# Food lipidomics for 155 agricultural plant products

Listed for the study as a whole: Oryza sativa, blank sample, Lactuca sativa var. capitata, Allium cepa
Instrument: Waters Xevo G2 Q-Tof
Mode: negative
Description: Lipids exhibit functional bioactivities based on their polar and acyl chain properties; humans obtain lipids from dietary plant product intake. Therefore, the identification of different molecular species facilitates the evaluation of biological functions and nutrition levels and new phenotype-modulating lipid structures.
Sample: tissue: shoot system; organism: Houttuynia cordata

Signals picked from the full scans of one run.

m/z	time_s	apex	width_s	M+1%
395.3115	230	8.9e2	12	-
770.5078	230	8.4e2	12	-
324.7142	230	2.3e2	18	-
999.6211	232	7.2e2	8	-
363.3266	232	5.6e2	20	-
639.4704	232	3.6e2	8	-
133.0143	234	6.5e2	10	-
320.7176	234	3.8e2	8	-
1584.0393	234	2.3e2	12	-
814.5574	236	7.5e2	12	-
839.5441	238	9.0e2	18	-
1500.0319	238	8.8e2	14	-
564.4663	238	3.2e2	8	-
656.5633	240	9.0e2	8	-
1494.0434	240	7.4e2	6	142
409.3719	242	2.6e2	10	-
766.5378	244	7.0e2	20	-
773.5432	244	6.7e2	18	-
759.5286	244	5.5e2	14	-
693.4493	246	6.4e2	12	-
816.5326	248	8.9e2	16	-
774.5333	248	8.3e2	12	-
853.5772	248	3.9e2	12	-
277.2188	248	3.3e2	16	-
1496.0713	252	5.4e2	10	-
840.5571	252	4.7e2	20	-
226.1891	254	5.0e2	15	-
673.4713	254	2.5e2	20	-
144.8804	256	7.3e2	10	-
842.5962	256	5.1e2	16	-
792.5301	258	5.5e2	12	-
115.0029	258	5.4e2	18	-
845.5705	260	7.2e2	8	-
587.4281	260	6.1e2	26	-
588.4420	260	4.4e2	8	-
696.4657	260	4.2e2	20	-
593.5146	262	7.9e2	14	-
670.4594	262	3.9e2	16	-
671.4626	265	4.6e2	28	-
817.5548	275	6.4e2	16	-
159.9757	275	5.9e2	37	-
794.5516	275	4.6e2	24	-
663.4093	275	1.7e2	8	-
1321.0701	277	8.5e2	8	-
407.3412	277	8.3e2	6	-
133.0142	277	7.9e2	12	-
615.4750	279	7.2e2	8	-
833.5989	279	4.4e2	23	-
395.3204	279	3.1e2	15	-
820.5641	281	9.0e2	20	51
111.0086	281	6.4e2	48	-
882.5681	281	4.5e2	14	-
602.4942	281	3.4e2	7	-
575.4265	283	2.8e2	9	-
148.0501	283	2.3e2	18	-
843.5900	284	5.8e2	6	-
686.5188	284	4.0e2	7	-
692.4377	284	2.3e2	17	-
954.5051	285	9.3e2	11	-
515.4512	286	7.5e2	9	-
672.4767	286	6.0e2	13	-
543.4733	286	4.4e2	9	-
670.4474	286	4.2e2	20	-
1483.0260	286	3.3e2	9	-
826.5472	288	6.2e2	8	-
736.4953	288	5.7e2	8	-
819.6007	288	5.7e2	16	-
134.8947	288	3.6e2	21	-
479.4484	288	3.5e2	11	-
853.6086	290	9.4e2	7	-
239.2015	290	7.3e2	7	-
144.8818	290	4.5e2	9	-
873.6077	290	3.7e2	23	-
593.5065	292	9.2e2	9	-
847.5930	292	4.1e2	7	-
874.6317	292	2.7e2	12	-
379.3155	293	8.0e2	24	-
693.4513	293	7.5e2	13	-
572.4661	293	6.6e2	13	-
109.0404	293	6.4e2	12	-
755.6115	293	5.1e2	7	-
519.4393	293	3.2e2	9	-
800.5338	294	7.3e2	7	-
133.0169	294	6.4e2	6	-
299.1966	294	4.6e2	26	-
336.3001	294	4.2e2	9	-
531.4319	294	3.8e2	3	-
737.6030	294	7.2e2	4	-
321.2410	294	6.4e2	4	-
873.5916	294	4.2e2	9	-
120.0565	294	2.0e2	7	-
669.4495	295	9.3e2	53	-
450.3511	295	9.1e2	6	44
464.4531	295	8.9e2	5	-
779.6032	295	5.2e2	3	-
431.3545	295	4.3e2	3	-
780.6028	296	5.7e2	5	-
772.5730	296	4.7e2	14	-
827.5532	296	2.4e2	3	-
663.5514	296	6.8e2	7	-
